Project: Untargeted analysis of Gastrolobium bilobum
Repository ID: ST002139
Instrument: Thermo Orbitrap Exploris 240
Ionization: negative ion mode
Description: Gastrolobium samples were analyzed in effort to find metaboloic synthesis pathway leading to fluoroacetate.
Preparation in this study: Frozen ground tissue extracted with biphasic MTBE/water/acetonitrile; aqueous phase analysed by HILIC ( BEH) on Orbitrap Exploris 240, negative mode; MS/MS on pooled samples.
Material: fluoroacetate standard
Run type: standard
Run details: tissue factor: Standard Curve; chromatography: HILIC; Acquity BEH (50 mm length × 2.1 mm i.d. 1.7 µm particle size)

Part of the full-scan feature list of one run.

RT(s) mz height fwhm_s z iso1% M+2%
154 316.875 2.8e4 2 - - -
154 203.075 2.8e4 2 - - -
154 191.932 8.9e4 3 - - -
154 376.812 6.7e4 2 - - -
154 134.047 4.6e4 10 - - -
154 156.895 3.4e4 3 - - -
154 123.902 2.8e4 1 - - -
154 168.876 4.5e4 8 - - -
154 92.920 3.5e4 1 - - -
154 134.914 2.7e4 2 - - -
154 168.989 2.7e4 2 - - -
154 68.996 8.8e4 1 - - -
154 182.978 7.1e4 2 - - -
154 80.002 4.2e4 4 - - -
154 64.946 2.5e4 1 - - -
154 126.881 1.6e5 18 - - -
154 288.936 1.6e5 6 - - -
154 153.900 1.1e5 15 - - -
154 79.018 5.3e4 3 - - -
154 335.891 3.5e4 5 - - -
154 82.029 3.2e4 2 - - -
154 180.894 3.0e4 5 - - -
154 186.888 2.4e4 1 - - -
155 456.861 9.8e4 18 - - -
155 327.832 2.8e4 2 - - -
155 324.835 4.4e4 12 - - -
155 212.882 3.5e4 3 - - -
155 138.907 1.1e5 14 - - -
155 192.933 2.8e4 1 - - -
155 164.928 3.5e4 4 - - -
155 322.887 2.9e4 3 - - -
156 190.842 3.3e4 4 - - -
156 98.907 2.2e5 40 - - -
156 289.938 4.1e4 5 - - -
156 178.904 7.3e4 9 - - -
156 227.058 6.2e4 7 - - -
156 524.848 3.1e4 4 - - -
156 192.928 3.8e4 5 - - -
156 344.979 3.5e4 9 - - -
156 312.855 3.1e4 1 - - -
156 418.894 5.7e4 2 - - -
156 227.894 2.9e4 1 - - -
156 174.865 8.1e4 17 - - -
157 112.999 3.4e4 3 - - -
157 210.898 2.8e4 5 - - -
157 327.832 3.1e4 1 - - -
157 378.844 2.6e4 1 - - -
157 128.878 1.1e5 18 - - -
157 100.905 9.6e4 2 - - -
157 110.934 4.2e4 6 - - -
157 192.933 2.4e4 1 - - -
157 580.801 4.5e4 3 - - -
157 184.890 3.9e4 5 - - -
157 502.858 9.8e4 6 - - -
157 318.891 6.2e4 9 - - -
157 564.828 2.8e4 2 - - -
157 508.876 2.8e4 2 - - -
158 108.936 6.7e4 18 - - -
158 451.847 2.6e4 2 - - -
158 161.046 4.9e4 5 - - -
158 212.882 3.6e4 1 - - -
158 176.952 2.9e4 5 - - -
158 178.949 8.3e4 10 - - -
158 176.960 5.4e4 7 - - -
158 191.946 4.4e4 9 - - -
158 508.806 3.4e4 3 - - -
158 648.790 3.1e4 2 - - -
158 159.979 2.9e4 3 - - -
158 518.831 1.3e5 11 - - -
158 142.897 8.3e4 25 - - -
158 229.874 3.4e4 2 - - -
158 322.888 2.5e4 2 - - -
158 182.978 6.7e4 2 - - -
158 306.938 3.3e4 1 - - -
159 144.894 6.5e4 3 - - -
159 96.020 3.5e4 5 - - -
159 227.062 3.5e4 5 - - -
159 346.978 3.3e4 2 - - -
159 203.074 3.1e4 4 - - -
159 112.015 3.4e4 4 - - -
159 191.855 2.8e4 1 - - -
159 321.889 6.2e4 10 - - -
159 164.896 3.2e4 3 - - -
159 384.846 3.0e4 1 - - -
159 434.871 1.3e5 8 - - -
159 175.960 1.3e5 8 - - -
159 450.844 1.9e5 12 - - -
159 68.996 8.2e4 6 - - -
159 227.054 5.2e4 2 - - -
159 189.889 3.4e4 2 - - -
159 79.018 3.3e4 1 - - -
159 159.894 3.1e4 6 - - -
159 586.819 5.3e4 8 - - -
160 524.849 3.1e4 2 - - -
160 308.907 3.4e4 3 - - -
160 156.895 2.8e4 3 - - -
160 321.902 2.3e4 1 - - -
160 310.931 1.0e5 16 - - -
160 310.858 7.4e4 6 - - -
160 570.846 4.1e4 7 - - -
160 337.876 4.0e4 17 - - -
160 508.876 3.3e4 1 - - -
160 312.855 3.2e4 1 - - -
160 362.874 3.1e4 1 - - -
160 322.888 2.8e4 1 - - -
160 327.832 2.9e4 3 - - -
161 205.923 3.6e4 1 - - -
161 324.880 2.8e4 1 - - -
161 564.828 2.8e4 1 - - -
161 146.961 1.3e5 10 - - -
161 338.860 3.2e4 4 - - -
161 227.894 2.6e4 1 - - -
161 372.902 2.0e5 9 - - -
161 68.996 6.2e4 1 - - -
161 112.999 3.6e4 9 - - -
161 172.830 2.5e4 2 - - -
161 161.894 2.5e4 1 - - -
161 248.960 3.5e4 1 - - -
161 190.842 2.4e4 3 - - -
162 79.018 4.3e4 5 - - -
162 135.042 4.1e4 8 - - -
162 218.965 4.1e4 10 - - -
162 239.903 3.4e4 3 - - -
162 192.928 3.2e4 1 - - -
162 214.880 3.2e4 1 - - -
162 210.898 3.1e4 1 - - -
162 168.836 2.8e4 2 - - -
162 534.804 1.0e5 24 - - -
162 182.999 7.7e4 11 - - -
162 184.890 3.8e4 1 - - -
162 203.074 3.2e4 1 - - -
162 68.996 7.0e4 1 - - -
162 192.933 3.4e4 6 - - -
162 229.874 2.7e4 2 - - -
162 388.874 2.4e5 20 - - -
162 160.038 3.4e4 7 - - -
162 205.923 3.1e4 2 - - -
162 160.893 3.8e4 1 - - -
162 180.862 6.2e4 2 - - -
163 68.996 6.9e4 1 - - -
163 182.977 6.9e4 1 - - -
163 275.880 3.5e4 5 - - -
163 187.942 2.5e4 1 - - -
163 126.905 3.6e4 3 - - -
163 82.029 2.8e4 2 - - -
163 68.996 7.4e4 2 - - -
163 492.832 2.6e4 3 - - -
163 207.976 2.7e4 4 - - -
164 570.845 3.0e4 3 - - -
164 156.895 3.2e4 1 - - -
164 308.907 2.3e4 2 - - -
164 182.978 7.9e4 2 - - -
164 305.918 3.3e4 1 - - -
164 100.905 6.6e4 1 - - -
164 227.059 5.7e4 4 - - -
164 172.830 2.9e4 2 - - -
164 159.894 2.6e4 2 - - -
164 271.166 2.6e4 1 - - -
164 247.960 4.0e4 12 - - -
164 160.038 2.8e4 3 - - -
164 110.934 3.0e4 4 - - -
165 178.865 5.1e4 16 - - -
165 136.872 3.4e4 10 - - -
165 80.002 4.6e4 12 - - -
165 192.890 3.8e4 2 - - -
165 100.905 7.5e4 2 - - -
165 408.823 3.0e4 4 - - -
165 128.960 4.5e4 9 - - -
165 118.016 3.2e4 1 - - -
166 184.890 3.2e4 5 - - -
166 160.893 2.8e4 2 - - -
166 327.832 2.7e4 2 - - -
166 335.891 2.7e4 1 - - -
166 75.009 1.2e5 6 - - -
166 226.928 3.7e4 6 - - -
166 378.918 4.7e4 11 - - -
166 271.166 2.7e4 2 - - -
166 229.874 2.4e4 2 - - -
166 182.980 4.7e4 1 - - -
166 362.875 4.5e4 5 - - -
166 384.846 3.4e4 4 - - -
166 508.805 2.9e4 1 - - -
166 212.882 2.9e4 2 - - -
166 96.020 4.0e4 2 - - -
166 346.978 3.8e4 6 - - -
166 192.890 3.3e4 1 - - -
166 394.840 2.3e4 1 - - -
167 100.905 7.9e4 2 - - -
167 146.035 6.9e4 1 - - -
167 134.047 3.5e4 4 - - -
167 206.979 2.5e4 1 - - -
167 82.029 2.7e4 2 - - -
167 203.074 4.4e4 2 - - -
167 338.860 3.0e4 2 - - -
167 168.836 2.5e4 5 - - -
167 145.039 2.4e4 1 - - -
167 102.902 3.2e4 5 - - -
167 180.968 3.1e4 2 - - -
167 112.015 2.6e4 2 - - -
167 134.875 2.4e4 2 - - -
167 121.039 3.3e4 1 - - -
167 203.075 2.8e4 3 - - -
167 236.759 2.7e4 1 - - -
167 110.934 2.7e4 1 - - -
167 68.996 7.1e4 3 - - -
167 204.085 5.7e4 2 - - -
168 160.038 3.2e4 2 - - -
168 227.057 6.2e4 4 - - -
168 168.989 2.7e4 1 - - -
168 205.923 3.6e4 4 - - -
168 68.996 6.7e4 2 - - -
168 126.905 3.3e4 3 - - -
168 157.872 2.7e4 1 - - -
168 79.018 3.3e4 3 - - -
168 540.821 3.2e4 1 - - -
168 180.968 3.4e4 2 - - -
168 156.895 2.3e4 3 - - -
169 344.979 3.5e4 5 - - -
169 147.939 2.8e4 4 - - -
169 384.846 3.6e4 1 - - -
169 227.054 4.2e4 1 - - -
169 187.942 3.0e4 4 - - -
169 394.839 2.9e4 1 - - -
169 100.905 6.5e4 2 - - -
169 180.979 3.2e4 4 - - -
169 96.020 3.2e4 1 - - -
169 234.832 2.3e4 2 - - -
169 318.980 4.3e4 14 - - -
169 188.894 3.0e4 2 - - -
170 126.905 4.0e4 3 - - -
170 191.946 2.9e4 1 - - -
170 232.932 2.8e4 1 - - -
170 150.983 2.7e4 1 - - -
170 387.842 4.5e4 10 - - -
170 206.979 3.5e4 3 - - -
170 82.029 3.2e4 2 - - -
170 160.893 2.4e4 2 - - -
170 182.860 2.9e4 12 - - -
170 226.927 2.4e4 1 - - -
170 384.846 3.3e4 1 - - -
170 327.832 2.7e4 2 - - -
170 146.901 2.4e4 1 - - -
170 136.984 3.7e4 1 - - -
170 338.861 3.2e4 6 - - -
170 172.830 3.1e4 2 - - -
170 110.934 3.0e4 1 - - -
170 362.874 3.1e4 1 - - -
170 121.039 2.8e4 2 - - -
171 466.816 1.5e5 25 - - -
171 100.905 6.3e4 2 - - -
171 92.920 2.6e4 1 - - -
171 66.010 8.7e4 1 - - -
171 68.996 7.0e4 1 - - -
171 239.903 4.1e4 7 - - -
171 168.875 3.8e4 4 - - -
171 188.888 2.5e4 2 - - -
171 554.719 2.7e4 1 - - -
171 184.890 2.3e4 1 - - -
171 256.964 3.2e4 3 - - -
171 147.019 2.9e4 1 - - -
171 68.996 7.3e4 1 - - -
171 271.166 3.9e4 2 - - -
171 134.047 3.6e4 2 - - -
171 135.043 3.8e4 2 - - -
171 187.942 2.6e4 1 - - -
171 325.853 2.4e4 1 - - -
171 79.018 3.5e4 6 - - -
171 192.928 3.0e4 3 - - -
171 203.075 2.7e4 1 - - -
172 203.088 2.8e4 2 - - -
172 192.890 2.5e4 3 - - -
172 100.905 6.2e4 3 - - -
172 191.928 4.2e4 1 - - -
172 157.872 2.5e4 2 - - -
172 602.792 2.5e4 1 - - -
172 184.984 2.6e4 1 - - -
172 102.949 1.7e5 31 - - -
172 232.960 3.2e4 1 - - -
173 384.846 3.6e4 5 - - -
173 150.983 3.2e4 2 - - -
173 464.821 2.9e4 2 - - -
173 297.827 2.4e4 3 - - -
173 112.015 2.9e4 4 - - -
173 524.849 3.1e4 2 - - -
173 147.939 3.0e4 3 - - -
173 110.934 2.6e4 2 - - -
173 362.875 3.1e4 2 - - -
173 145.931 2.8e4 1 - - -
173 334.864 1.1e5 15 - - -
173 147.942 3.1e4 2 - - -
173 336.821 2.7e4 4 - - -
173 226.801 2.5e4 1 - - -
173 230.949 3.6e4 1 - - -
173 191.855 3.0e4 1 - - -
174 205.923 3.7e4 4 - - -
174 239.903 4.7e4 10 - - -
174 216.877 2.4e4 1 - - -
174 212.882 4.5e4 7 - - -
174 310.858 4.0e4 4 - - -
174 134.047 3.9e4 1 - - -
174 157.872 3.5e4 1 - - -
174 191.928 3.1e4 1 - - -
174 192.933 4.1e4 10 - - -
174 210.898 3.5e4 1 - - -
174 226.927 3.5e4 1 - - -
174 307.937 2.5e4 1 - - -
175 181.977 1.2e5 7 - - -
175 316.801 8.0e4 12 - - -
175 80.002 4.8e4 3 - - -
175 229.874 3.8e4 3 - - -
175 232.960 3.5e4 1 - - -
175 121.039 3.0e4 1 - - -
175 168.836 2.4e4 2 - - -
175 68.996 9.1e4 4 - - -
175 298.835 6.1e4 10 - - -
175 327.832 3.4e4 1 - - -
175 207.976 1.4e5 7 - - -
175 353.849 1.1e5 9 - - -
175 232.952 8.8e4 9 - - -
175 190.889 3.7e4 3 - - -
175 328.827 1.0e5 8 - - -
175 134.988 4.3e4 4 - - -
175 182.860 3.8e4 4 - - -
175 150.983 3.8e4 3 - - -
175 160.038 3.6e4 6 - - -
175 102.902 3.2e4 3 - - -
175 82.029 2.6e4 2 - - -
176 280.938 1.1e5 7 - - -
176 257.955 9.0e4 6 - - -
176 233.931 3.1e4 1 - - -
176 184.950 7.1e4 5 - - -
176 100.905 6.5e4 4 - - -
176 208.977 6.4e4 5 - - -
176 218.965 3.5e4 2 - - -
176 128.975 7.7e4 7 - - -
176 318.798 6.1e4 4 - - -
176 134.988 4.4e4 1 - - -
176 324.908 3.0e4 1 - - -
176 79.018 3.7e4 2 - - -
176 188.888 3.5e4 2 - - -
176 306.938 1.8e5 11 - - -
176 308.864 1.1e5 14 - - -
176 68.996 8.5e4 1 - - -
176 187.942 3.8e4 2 - - -
176 203.075 3.2e4 1 - - -
176 210.898 2.9e4 1 - - -
177 343.820 5.2e4 10 - - -
177 205.923 3.4e4 3 - - -
177 157.872 3.2e4 2 - - -
177 164.929 2.8e4 5 - - -
177 182.978 1.1e5 16 - - -
177 231.955 6.4e4 7 - - -
177 275.880 4.7e4 7 - - -
177 335.891 3.5e4 2 - - -
177 285.909 7.7e4 10 - - -
177 204.957 2.0e5 11 - - -
177 68.996 9.3e4 1 - - -
177 258.959 5.7e4 9 - - -
177 204.085 7.9e4 1 - - -
177 225.897 7.3e4 7 - - -
177 349.867 3.3e4 1 - - -
177 168.836 3.1e4 3 - - -
177 227.056 7.1e4 5 - - -
177 126.905 4.4e4 6 - - -
177 136.984 4.4e4 2 - - -
177 271.166 3.9e4 3 - - -
177 235.926 2.5e5 10 - - -
177 194.989 2.9e4 2 - - -
178 228.960 2.5e5 10 - - -
178 258.951 1.2e5 9 - - -
178 179.981 6.6e4 2 - - -
178 210.884 5.5e4 7 - - -
178 229.874 3.6e4 1 - - -
178 188.933 1.5e5 41 - - -
178 210.950 8.0e4 6 - - -
178 184.993 7.7e4 6 - - -
178 346.978 5.4e4 14 - - -
178 257.913 3.5e4 2 - - -
178 254.939 4.4e4 4 - - -
178 297.827 3.5e4 1 - - -
178 203.074 3.1e4 3 - - -
178 327.832 2.9e4 2 - - -
178 68.996 9.6e4 1 - - -
178 232.960 5.1e4 3 - - -
178 256.964 4.5e4 5 - - -
178 228.979 3.5e4 1 - - -
178 96.970 8.1e4 25 - - -
178 207.931 5.7e4 7 - - -
178 226.801 5.0e4 14 - - -
178 218.965 4.0e4 2 - - -
178 338.860 3.3e4 6 - - -
178 342.825 4.7e4 2 - - -
178 178.904 4.7e4 7 - - -
179 191.932 8.7e4 2 - - -
179 307.856 8.6e4 10 - - -
179 296.982 2.5e5 15 - - -
179 482.789 6.8e4 7 - - -
179 216.877 4.5e4 8 - - -
179 145.931 2.8e4 2 - - -
179 199.887 2.3e5 17 - - -
